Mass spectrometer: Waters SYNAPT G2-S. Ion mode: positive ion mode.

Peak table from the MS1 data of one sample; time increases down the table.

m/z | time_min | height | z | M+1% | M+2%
159.059 | 1.32 | 2.2e2 | - | - | -
508.000 | 1.33 | 1.9e2 | - | - | -
256.967 | 1.33 | 1.6e2 | - | - | -
89.071 | 1.33 | 1.6e2 | - | - | -
159.114 | 1.33 | 1.6e2 | - | - | -
385.063 | 1.33 | 1.6e2 | - | - | -
197.128 | 1.34 | 1.4e2 | - | - | -
181.109 | 1.34 | 1.4e2 | - | - | -
101.008 | 1.34 | 1.3e2 | - | - | -
790.095 | 1.34 | 1.0e2 | - | - | -
171.148 | 1.34 | 2.9e2 | - | - | -
99.979 | 1.34 | 1.4e2 | - | - | -
222.109 | 1.35 | 1.4e2 | - | - | -
183.112 | 1.35 | 4.1e2 | - | - | -
195.120 | 1.35 | 1.7e2 | - | - | -
129.103 | 1.35 | 1.6e2 | - | - | -
769.132 | 1.35 | 1.3e2 | - | - | -
262.977 | 1.35 | 8.6e1 | - | - | -
429.038 | 1.35 | 1.9e2 | - | - | -
175.052 | 1.35 | 1.6e2 | - | - | -
182.190 | 1.35 | 1.2e2 | - | - | -
413.263 | 1.36 | 1.7e2 | - | - | -
517.689 | 1.36 | 6.6e1 | - | - | -
121.040 | 1.36 | 8.6e1 | - | - | -
171.150 | 1.36 | 2.8e2 | - | - | -
126.078 | 1.36 | 1.0e2 | - | - | -
102.968 | 1.37 | 2.3e2 | - | - | -
384.563 | 1.37 | 2.1e2 | - | - | -
170.096 | 1.38 | 1.3e2 | - | - | -
182.192 | 1.38 | 1.1e2 | - | - | -
217.103 | 1.38 | 1.2e2 | - | - | -
142.034 | 1.39 | 1.5e2 | - | - | -
262.981 | 1.40 | 2.5e2 | - | - | -
195.120 | 1.40 | 1.8e2 | - | - | -
117.101 | 1.40 | 1.2e2 | - | - | -
126.022 | 1.41 | 1.8e2 | - | - | -
219.056 | 1.41 | 9.8e1 | - | - | -
187.126 | 1.41 | 9.2e1 | - | - | -
293.107 | 1.41 | 1.3e2 | - | - | -
450.014 | 1.41 | 1.5e2 | - | - | -
154.071 | 1.41 | 7.4e1 | - | - | -
348.068 | 1.42 | 2.1e2 | - | - | -
261.126 | 1.42 | 1.9e2 | - | - | -
202.920 | 1.43 | 1.6e2 | - | - | -
240.987 | 1.43 | 1.2e2 | - | - | -
83.998 | 1.43 | 2.0e2 | - | - | -
384.564 | 1.43 | 1.6e2 | - | - | -
177.127 | 1.44 | 2.0e2 | - | - | -
142.034 | 1.44 | 1.1e2 | - | - | -
159.058 | 1.44 | 1.7e2 | - | - | -
301.073 | 1.44 | 1.5e2 | - | - | -
197.125 | 1.45 | 9.9e1 | - | - | -
296.955 | 1.45 | 8.8e1 | - | - | -
256.964 | 1.45 | 2.3e2 | - | - | -
200.146 | 1.45 | 1.1e2 | - | - | -
112.050 | 1.45 | 7.0e1 | - | - | -
122.059 | 1.46 | 1.2e2 | - | - | -
161.097 | 1.46 | 2.4e2 | - | - | -
159.116 | 1.46 | 6.8e1 | - | - | -
157.042 | 1.46 | 2.2e2 | - | - | -
102.968 | 1.46 | 1.5e2 | - | - | -
210.111 | 1.47 | 1.3e2 | - | - | -
99.978 | 1.47 | 1.1e2 | - | - | -
170.095 | 1.47 | 1.7e2 | - | - | -
384.560 | 1.48 | 1.9e2 | - | - | -
83.999 | 1.48 | 1.4e2 | - | - | -
139.049 | 1.48 | 9.6e1 | - | - | -
104.993 | 1.48 | 2.0e2 | - | - | -
172.154 | 1.48 | 9.3e1 | - | - | -
101.008 | 1.48 | 1.9e2 | - | - | -
164.128 | 1.49 | 5.0e1 | - | - | -
180.980 | 1.49 | 1.5e2 | - | - | -
197.129 | 1.49 | 1.3e2 | - | - | -
175.054 | 1.49 | 8.2e1 | - | - | -
240.987 | 1.52 | 2.5e2 | - | - | -
136.931 | 1.52 | 4.0e2 | - | - | -
140.002 | 1.52 | 4.0e2 | - | - | -
177.126 | 1.52 | 2.6e2 | - | - | -
172.944 | 1.52 | 1.2e2 | - | - | -
126.078 | 1.53 | 3.0e2 | - | - | -
125.026 | 1.53 | 1.6e2 | - | - | -
256.963 | 1.54 | 4.2e2 | - | - | -
413.267 | 1.54 | 9.1e1 | - | - | -
279.159 | 1.54 | 6.5e1 | - | - | -
384.559 | 1.54 | 3.6e2 | - | - | -
161.096 | 1.55 | 2.4e2 | - | - | -
105.034 | 1.55 | 1.8e2 | - | - | -
156.075 | 1.55 | 1.3e2 | - | - | -
183.112 | 1.55 | 3.6e2 | - | - | -
508.001 | 1.56 | 1.8e2 | - | - | -
99.979 | 1.56 | 1.7e2 | - | - | -
338.965 | 1.56 | 1.4e2 | - | - | -
301.076 | 1.56 | 8.5e1 | - | - | -
175.054 | 1.57 | 3.0e2 | - | - | -
140.093 | 1.57 | 1.4e2 | - | - | -
133.065 | 1.57 | 7.5e1 | - | - | -
142.036 | 1.57 | 2.2e2 | - | - | -
126.078 | 1.57 | 2.2e2 | - | - | -
122.061 | 1.57 | 1.2e2 | - | - | -
136.931 | 1.58 | 1.4e2 | - | - | -
